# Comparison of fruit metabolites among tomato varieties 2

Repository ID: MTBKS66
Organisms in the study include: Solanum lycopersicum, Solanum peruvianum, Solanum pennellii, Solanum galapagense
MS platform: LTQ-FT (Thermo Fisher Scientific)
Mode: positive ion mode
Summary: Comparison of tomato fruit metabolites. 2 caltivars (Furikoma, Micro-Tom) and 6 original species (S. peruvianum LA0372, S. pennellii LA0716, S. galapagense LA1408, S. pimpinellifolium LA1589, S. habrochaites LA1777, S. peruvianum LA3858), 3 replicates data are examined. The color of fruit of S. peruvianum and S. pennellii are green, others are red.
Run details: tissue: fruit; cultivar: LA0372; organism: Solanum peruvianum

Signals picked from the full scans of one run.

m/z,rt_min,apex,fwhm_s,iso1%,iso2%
541.282,39.04,4.4e4,43,-,-
611.272,39.04,4.3e3,24,-,-
540.938,39.10,1.3e4,31,-,-
540.621,39.10,5.6e3,14,-,-
271.188,39.13,5.4e3,18,-,-
583.415,39.16,1.9e4,9,-,-
142.098,39.16,1.8e4,16,-,-
143.118,39.16,1.3e4,36,-,-
327.272,39.16,8.0e3,20,-,-
309.998,39.19,1.6e4,40,-,-
198.185,39.19,7.7e3,24,-,-
1102.662,39.22,4.1e3,16,-,-
810.936,39.25,1.1e4,37,-,-
266.233,39.28,3.1e4,9,-,-
1124.641,39.28,6.0e3,15,-,-
236.177,39.28,5.2e3,16,-,-
380.042,39.31,6.7e3,32,-,-
716.466,39.31,5.4e3,9,-,-
249.206,39.37,3.0e4,72,-,-
142.098,39.37,1.9e4,26,-,-
345.282,39.37,9.9e3,13,-,-
610.213,39.37,7.6e3,34,-,-
470.358,39.40,1.4e4,95,-,-
1123.641,39.40,1.1e4,13,-,-
810.435,39.43,8.4e3,56,-,-
1123.607,39.43,6.5e3,11,-,-
810.379,39.46,1.2e4,23,-,-
1141.661,39.46,1.2e4,37,-,-
377.037,39.46,9.5e3,40,-,-
609.238,39.46,6.0e3,15,-,-
756.581,39.46,5.8e3,18,-,-
266.233,39.52,3.7e4,19,-,-
469.347,39.52,8.9e3,118,-,-
744.555,39.55,1.4e4,150,-,-
1495.780,39.58,8.9e3,9,-,-
719.534,39.61,9.9e3,22,-,-
378.019,39.61,5.0e3,17,-,-
381.036,39.64,2.0e4,21,-,-
810.899,39.66,2.4e4,285,-,-
695.466,39.66,1.5e4,13,-,-
380.037,39.66,5.6e3,12,-,-
810.935,39.69,6.0e3,24,-,-
754.540,39.78,1.1e4,11,-,-
1141.662,39.78,1.0e4,60,-,-
311.995,39.78,8.3e3,12,-,-
818.915,39.78,8.1e3,12,-,-
812.422,39.81,1.0e4,14,-,-
381.036,39.84,2.2e4,7,-,-
610.298,39.84,7.8e3,16,-,-
266.233,39.87,3.0e4,25,-,-
540.939,39.87,1.5e4,70,-,-
810.882,39.87,1.1e4,19,-,-
239.212,39.87,9.2e3,19,-,-
454.287,39.95,3.9e4,12,-,-
142.098,39.95,1.7e4,19,-,-
1123.641,39.95,1.1e4,23,-,-
716.466,39.95,7.3e3,40,-,-
380.041,39.95,7.0e3,34,-,-
541.616,39.98,1.3e4,27,-,-
1253.537,39.98,1.1e4,33,-,-
541.274,39.98,7.6e3,31,-,-
379.045,39.98,6.8e3,23,-,-
338.342,40.01,1.4e4,25,-,-
718.515,40.01,1.3e4,46,-,-
1101.661,40.01,9.1e3,111,-,-
311.222,40.04,1.8e4,7,-,-
1118.686,40.04,7.6e3,28,-,-
811.900,40.07,6.0e3,15,-,-
609.291,40.10,2.8e4,79,-,-
1120.731,40.10,1.3e4,24,-,-
540.621,40.10,6.8e3,17,-,-
381.036,40.14,2.4e4,39,-,-
546.279,40.14,9.3e3,15,-,-
787.608,40.14,8.2e3,8,-,-
308.001,40.17,2.3e4,41,-,-
309.998,40.17,1.8e4,59,-,-
143.061,40.17,9.5e3,24,-,-
394.306,40.17,8.9e3,12,-,-
731.543,40.17,8.3e3,24,-,-
380.042,40.20,6.1e3,37,-,-
382.030,40.26,1.7e4,157,-,-
142.098,40.26,1.4e4,17,-,-
143.118,40.26,8.3e3,11,-,-
1254.542,40.26,7.4e3,8,-,-
1124.644,40.26,6.8e3,19,-,-
609.239,40.26,5.8e3,43,-,-
757.576,40.30,6.7e3,49,-,-
1139.613,40.30,5.6e3,22,-,-
756.582,40.33,6.4e3,44,-,-
235.187,40.33,3.8e3,11,-,-
338.342,40.36,2.5e4,15,-,-
733.417,40.39,1.4e4,17,-,-
811.401,40.39,1.2e4,34,-,-
754.541,40.39,1.2e4,28,-,-
810.883,40.39,9.2e3,17,-,-
609.241,40.39,4.8e3,9,-,-
469.355,40.45,4.2e4,503,-,-
309.998,40.45,1.9e4,20,-,-
757.542,40.45,1.6e4,232,-,-
235.086,40.45,7.5e3,20,-,-
751.428,40.48,1.5e4,11,-,-
716.468,40.48,9.7e3,36,-,-
142.098,40.51,1.3e4,7,-,-
198.185,40.54,8.2e3,11,-,-
486.432,40.60,2.9e4,7,-,-
378.019,40.63,5.3e3,28,-,-
1118.686,40.66,9.4e3,30,-,-
609.292,40.69,3.0e4,19,-,-
249.206,40.69,2.5e4,25,-,-
142.098,40.69,1.7e4,26,-,-
1103.707,40.69,1.6e4,18,-,-
756.572,40.69,1.5e4,64,-,-
1253.533,40.69,1.1e4,14,-,-
540.575,40.69,9.5e3,16,-,-
266.233,40.72,3.0e4,18,-,-
327.272,40.72,9.3e3,42,-,-
716.537,40.75,3.9e4,223,-,-
309.998,40.75,1.8e4,7,-,-
338.342,40.78,4.9e4,18,20,-
810.435,40.78,1.0e4,36,95,-
540.621,40.78,9.6e3,41,-,-
507.229,40.81,2.9e4,9,-,-
380.042,40.81,7.3e3,9,-,-
345.282,40.81,7.0e3,9,-,-
744.555,40.83,1.3e4,86,-,-
541.616,40.83,1.2e4,29,-,-
717.542,40.86,1.4e4,103,-,-
716.569,40.86,6.7e3,21,-,-
540.956,40.86,6.1e3,40,-,-
327.272,40.89,8.3e3,11,-,-
266.226,40.89,5.6e3,21,-,-
309.998,40.92,1.8e4,29,-,-
716.549,40.95,1.4e4,97,-,-
540.939,40.98,1.3e4,95,-,-
143.118,40.98,8.2e3,36,-,-
379.039,41.01,6.6e4,27,-,-
718.531,41.01,6.3e4,233,18,-
1102.663,41.01,7.3e3,31,-,-
541.622,41.01,6.2e3,18,-,-
810.381,41.04,1.3e4,11,-,-
1139.617,41.04,7.3e3,35,-,-
377.032,41.04,5.6e3,16,-,-
717.511,41.07,3.7e4,243,-,-
756.538,41.07,3.5e4,296,-,-
266.233,41.07,2.8e4,31,-,-
249.206,41.07,2.5e4,18,-,-
757.527,41.07,1.0e4,32,-,-
1124.644,41.07,7.8e3,18,-,-
378.139,41.07,4.4e3,13,-,-
338.342,41.10,6.7e4,19,21,-
382.029,41.10,1.6e4,7,-,-
811.401,41.10,1.5e4,23,-,-
239.212,41.10,1.2e4,34,-,-
249.206,41.16,2.2e4,7,-,-
540.604,41.19,1.6e4,163,-,-
756.582,41.19,6.8e3,20,-,-
810.397,41.22,2.7e4,172,-,-
381.036,41.22,2.5e4,23,-,-
239.212,41.22,1.3e4,21,-,-
345.282,41.22,1.2e4,23,-,-
1101.661,41.22,6.8e3,9,-,-
338.342,41.25,6.3e4,9,27,-
730.540,41.25,1.8e4,242,-,-
359.749,41.25,1.6e4,34,-,-
540.604,41.25,1.5e4,18,-,-
469.347,41.25,8.6e3,37,-,-
539.613,41.28,1.4e4,40,-,-
1120.734,41.28,1.0e4,60,-,-
718.515,41.28,6.6e3,32,-,-
540.956,41.28,5.9e3,15,-,-
470.358,41.32,1.4e4,179,-,-
810.382,41.38,1.2e4,13,-,-
757.576,41.38,4.9e3,11,-,-
550.403,41.41,2.0e4,8,-,-
382.030,41.41,1.8e4,78,-,-
758.544,41.41,6.4e3,13,-,-
235.240,41.41,4.6e3,20,-,-
758.562,41.44,3.7e4,265,-,-
609.291,41.44,3.1e4,30,-,-
545.945,41.44,1.4e4,21,-,-
271.188,41.44,7.5e3,22,-,-
338.346,41.44,5.7e3,30,-,-
1101.696,41.47,5.4e4,1346,-,-
266.233,41.47,2.4e4,15,-,-
1253.533,41.47,1.5e4,19,-,-
810.936,41.47,1.1e4,13,-,-
327.272,41.51,9.4e3,26,-,-
1101.660,41.51,8.5e3,11,-,-
810.397,41.54,2.4e4,112,-,-
719.533,41.54,8.7e3,21,-,-
756.571,41.57,1.3e4,68,-,-
726.361,41.57,1.1e4,30,-,-
539.628,41.57,1.1e4,15,-,-
716.468,41.60,7.4e3,36,-,-
609.309,41.60,6.4e3,39,-,-
143.060,41.60,6.2e3,17,-,-
717.554,41.63,6.8e3,21,-,-
611.277,41.66,8.1e3,28,-,-
377.030,41.66,4.1e3,17,-,-
338.342,41.76,5.8e4,30,-,-
